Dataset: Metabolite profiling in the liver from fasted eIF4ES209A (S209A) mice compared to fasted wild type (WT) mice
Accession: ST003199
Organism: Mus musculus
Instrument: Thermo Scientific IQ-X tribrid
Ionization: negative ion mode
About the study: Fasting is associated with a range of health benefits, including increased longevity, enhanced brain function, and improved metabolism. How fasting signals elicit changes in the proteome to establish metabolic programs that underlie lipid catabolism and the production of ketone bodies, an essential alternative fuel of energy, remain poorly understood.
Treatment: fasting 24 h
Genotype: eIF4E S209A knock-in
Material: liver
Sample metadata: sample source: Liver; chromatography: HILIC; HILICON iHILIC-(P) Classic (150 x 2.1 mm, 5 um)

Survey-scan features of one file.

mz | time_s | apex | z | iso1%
390.159 | 128 | 4.2e4 | - | -
271.128 | 128 | 3.2e4 | - | -
116.072 | 128 | 2.2e4 | - | -
704.385 | 128 | 1.7e4 | - | -
227.140 | 129 | 1.2e5 | - | -
171.139 | 129 | 1.1e5 | - | -
297.171 | 129 | 9.4e4 | - | -
170.082 | 129 | 9.3e4 | - | -
169.018 | 129 | 9.0e4 | - | -
260.150 | 129 | 8.5e4 | - | -
116.035 | 129 | 7.6e4 | - | -
169.123 | 129 | 7.4e4 | - | -
241.072 | 129 | 6.3e4 | - | -
241.181 | 129 | 5.7e4 | - | -
233.155 | 129 | 5.1e4 | - | -
265.145 | 129 | 4.9e4 | - | -
194.049 | 129 | 4.6e4 | - | -
243.197 | 129 | 4.0e4 | - | -
415.710 | 129 | 3.5e4 | - | -
111.045 | 129 | 3.5e4 | - | -
243.124 | 129 | 3.0e4 | - | -
285.207 | 129 | 2.9e4 | - | -
152.072 | 129 | 2.9e4 | - | -
245.139 | 129 | 2.9e4 | - | -
348.148 | 129 | 2.8e4 | - | -
107.923 | 129 | 2.6e4 | - | -
215.002 | 129 | 2.1e4 | - | -
452.278 | 131 | 1.6e5 | - | -
279.135 | 131 | 1.6e5 | - | -
283.155 | 131 | 1.5e5 | - | -
152.535 | 131 | 1.5e5 | - | -
143.035 | 131 | 1.5e5 | - | -
239.165 | 131 | 1.4e5 | - | -
186.113 | 131 | 1.4e5 | - | -
286.142 | 131 | 1.4e5 | - | -
146.028 | 131 | 1.3e5 | - | -
227.104 | 131 | 1.3e5 | - | -
306.076 | 131 | 1.3e5 | - | -
568.268 | 131 | 1.2e5 | - | -
96.960 | 131 | 1.2e5 | - | -
285.171 | 131 | 1.2e5 | - | -
272.169 | 131 | 1.1e5 | - | -
88.988 | 131 | 1.1e5 | - | -
562.280 | 131 | 1.1e5 | - | -
480.309 | 131 | 1.1e5 | - | -
126.056 | 131 | 1.0e5 | - | -
530.279 | 131 | 1.0e5 | - | -
378.241 | 131 | 9.6e4 | - | -
143.108 | 131 | 9.5e4 | - | -
632.301 | 131 | 9.3e4 | - | -
140.072 | 131 | 9.3e4 | - | -
303.146 | 131 | 9.0e4 | - | -
151.007 | 131 | 8.9e4 | - | -
581.267 | 131 | 8.4e4 | - | -
230.103 | 131 | 8.3e4 | - | -
524.278 | 131 | 8.1e4 | - | -
147.066 | 131 | 7.4e4 | - | -
544.268 | 131 | 7.2e4 | - | -
258.135 | 131 | 6.4e4 | - | -
476.278 | 131 | 6.3e4 | - | -
113.024 | 131 | 6.0e4 | - | -
578.257 | 131 | 5.7e4 | - | -
478.294 | 131 | 5.5e4 | - | -
177.023 | 131 | 5.3e4 | - | -
315.647 | 131 | 5.2e4 | - | -
738.508 | 131 | 4.9e4 | - | -
328.122 | 131 | 4.9e4 | - | -
221.093 | 131 | 4.8e4 | - | -
764.519 | 131 | 4.7e4 | 1 | 20
125.024 | 131 | 4.7e4 | - | -
423.275 | 131 | 4.4e4 | - | -
213.150 | 131 | 4.2e4 | - | -
160.044 | 131 | 4.1e4 | - | -
788.523 | 131 | 4.0e4 | - | -
204.033 | 131 | 3.9e4 | - | -
145.051 | 131 | 3.8e4 | - | -
215.092 | 131 | 3.7e4 | - | -
766.538 | 131 | 3.2e4 | - | -
110.036 | 131 | 3.2e4 | - | -
892.570 | 131 | 3.1e4 | - | -
894.585 | 131 | 3.1e4 | - | -
203.129 | 131 | 3.0e4 | - | -
357.089 | 131 | 3.0e4 | - | -
146.046 | 131 | 2.9e4 | - | -
363.218 | 131 | 2.9e4 | - | -
714.508 | 131 | 2.8e4 | - | -
869.570 | 131 | 2.8e4 | - | -
467.337 | 131 | 2.7e4 | - | -
282.098 | 131 | 2.7e4 | - | -
84.045 | 131 | 2.6e4 | - | -
870.585 | 131 | 2.5e4 | - | -
148.040 | 131 | 2.3e4 | - | -
378.159 | 131 | 2.2e4 | - | -
847.559 | 131 | 2.1e4 | - | -
124.040 | 131 | 2.1e4 | - | -
105.019 | 131 | 2.0e4 | - | -
240.088 | 131 | 2.0e4 | - | -
189.077 | 131 | 1.9e4 | - | -
885.549 | 131 | 1.9e4 | - | -
103.004 | 131 | 1.8e4 | - | -
